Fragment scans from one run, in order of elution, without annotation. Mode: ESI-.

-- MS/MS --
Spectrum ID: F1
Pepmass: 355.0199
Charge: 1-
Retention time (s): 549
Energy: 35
|No.|m/z|Relative intensity|
|---:|---:|---:|
|1|231.0048|100|
|2|210.9986|92|
|3|204.9889|75|
|4|270.9811|42|
|5|190.9919|39|
|6|251.0112|25|
|7|266.9854|24|
|8|228.9892|20|
|9|61.9880|17|
|10|314.9872|17|
|11|150.9465|16|
|12|294.9811|16|
|13|274.9953|15|
|14|154.9921|15|
|15|206.9869|15|
|16|254.9892|14|
|17|130.9921|14|
|18|150.0057|13|
|19|242.9861|13|
|20|226.9931|13|
|21|241.8861|13|
|22|149.9993|13|
|23|220.9845|12|
|24|92.9954|12|
|25|225.9503|11|
|26|215.7895|11|
|27|204.0407|11|
|28|177.9578|10|
|29|51.0332|10|
|30|59.0848|10|
|31|64.9125|9|
|32|161.0123|9|
|33|91.0017|9|

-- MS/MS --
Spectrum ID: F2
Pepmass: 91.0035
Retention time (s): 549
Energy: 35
|No.|m/z|Relative intensity|
|---:|---:|---:|
|1|75.6637|100|
|2|86.7840|99|
|3|86.0792|99|
|4|60.1390|96|

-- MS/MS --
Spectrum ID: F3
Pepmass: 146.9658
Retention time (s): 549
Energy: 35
|No.|m/z|Relative intensity|
|---:|---:|---:|
|1|61.9881|100|

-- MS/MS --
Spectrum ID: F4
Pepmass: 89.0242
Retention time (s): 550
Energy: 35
|No.|m/z|Relative intensity|
|---:|---:|---:|
|1|89.0242|100|
|2|52.0396|21|
|3|53.0343|19|
|4|59.0388|19|
|5|63.0708|18|

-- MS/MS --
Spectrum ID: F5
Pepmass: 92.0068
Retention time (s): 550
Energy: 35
|No.|m/z|Relative intensity|
|---:|---:|---:|
|1|64.7896|100|
|2|53.5943|98|
|3|54.2814|97|
|4|68.0517|95|
|5|80.5135|94|
|6|74.1445|89|
|7|78.7272|86|
|8|89.4007|80|

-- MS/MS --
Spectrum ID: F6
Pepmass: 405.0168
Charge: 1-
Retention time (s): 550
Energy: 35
|No.|m/z|Relative intensity|
|---:|---:|---:|
|1|260.9955|100|
|2|281.0015|100|
|3|240.9893|99|
|4|254.9856|56|
|5|301.0084|29|
|6|61.9879|27|
|7|204.9890|23|
|8|320.9774|18|
|9|318.9825|16|
|10|92.9953|15|
|11|256.9848|14|
|12|278.9867|12|
|13|232.9835|11|
|14|298.9754|10|
|15|192.9894|8|
|16|321.1364|8|
|17|68.9953|8|
|18|279.0062|8|
|19|292.9809|8|
|20|231.0052|8|
|21|242.9857|7|
|22|136.9214|7|
|23|291.7685|6|
|24|187.2137|6|
|25|253.1094|6|
|26|197.1335|6|

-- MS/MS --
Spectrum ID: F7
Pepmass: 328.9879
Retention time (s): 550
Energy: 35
|No.|m/z|Relative intensity|
|---:|---:|---:|
|1|112.9853|100|
|2|68.9955|66|
|3|180.9893|18|
|4|118.9923|7|
|5|102.9331|6|
|6|146.9228|5|

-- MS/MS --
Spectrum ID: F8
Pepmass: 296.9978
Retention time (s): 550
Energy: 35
|No.|m/z|Relative intensity|
|---:|---:|---:|
|1|183.0119|100|
|2|92.9275|13|
|3|184.0196|11|
|4|68.9953|11|
|5|112.9851|11|
|6|180.9889|9|
|7|102.9562|8|
|8|130.9919|7|
|9|118.9921|7|
|10|132.9807|6|
|11|160.9757|6|
|12|168.9889|6|
|13|206.1349|4|
|14|276.9902|4|
|15|71.0788|4|
|16|177.2084|4|
|17|211.2691|4|
|18|60.0701|4|
|19|95.9886|4|

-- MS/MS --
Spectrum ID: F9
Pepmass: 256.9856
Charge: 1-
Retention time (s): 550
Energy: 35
|No.|m/z|Relative intensity|
|---:|---:|---:|
|1|173.5433|100|
|2|92.9954|78|
|3|61.9880|38|
|4|61.3623|28|
|5|112.1425|26|
|6|58.3445|25|
|7|55.5976|24|
|8|63.2523|23|
|9|110.7411|23|
|10|66.5904|23|
|11|69.2787|22|

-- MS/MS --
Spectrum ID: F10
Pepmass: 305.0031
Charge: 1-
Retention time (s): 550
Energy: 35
|No.|m/z|Relative intensity|
|---:|---:|---:|
|1|244.9848|100|
|2|216.9891|89|
|3|178.9923|80|
|4|264.9902|74|
|5|220.9841|62|
|6|154.9921|62|
|7|181.0078|33|
|8|116.9954|30|
|9|61.9880|28|
|10|240.9902|27|
|11|108.9907|25|
|12|174.9571|24|
|13|125.0342|23|
|14|284.9956|23|
|15|53.9179|23|
|16|224.2127|21|
|17|143.9256|20|
|18|298.8825|20|
|19|217.1085|20|

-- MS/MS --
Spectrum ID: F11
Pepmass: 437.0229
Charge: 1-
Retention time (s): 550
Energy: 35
|No.|m/z|Relative intensity|
|---:|---:|---:|
|1|266.9863|100|
|2|272.9956|99|
|3|293.0018|79|
|4|252.9897|72|
|5|313.0078|56|
|6|164.9273|50|
|7|61.9881|48|
|8|216.9892|40|
|9|332.9784|37|
|10|286.9927|28|
|11|232.9145|23|
|12|304.9828|20|
|13|112.9852|14|
|14|174.9558|11|
|15|149.9820|10|
|16|144.0695|10|
|17|149.9885|10|
|18|92.9089|10|
|19|355.9421|10|
|20|244.9837|9|
|21|251.0586|9|
|22|116.9953|9|
|23|78.9296|9|
|24|96.9165|8|

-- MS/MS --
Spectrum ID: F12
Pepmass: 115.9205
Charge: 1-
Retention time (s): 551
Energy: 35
|No.|m/z|Relative intensity|
|---:|---:|---:|
|1|99.9255|100|
|2|115.9205|77|
|3|84.6230|9|
|4|64.1975|9|
|5|76.3916|9|
|6|97.6580|8|

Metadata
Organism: Vibrio cholerae
Mass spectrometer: Thermo Fusion Orbitrap
Material: bacterial cells
Strain: N16961 background
Method: rp neg
This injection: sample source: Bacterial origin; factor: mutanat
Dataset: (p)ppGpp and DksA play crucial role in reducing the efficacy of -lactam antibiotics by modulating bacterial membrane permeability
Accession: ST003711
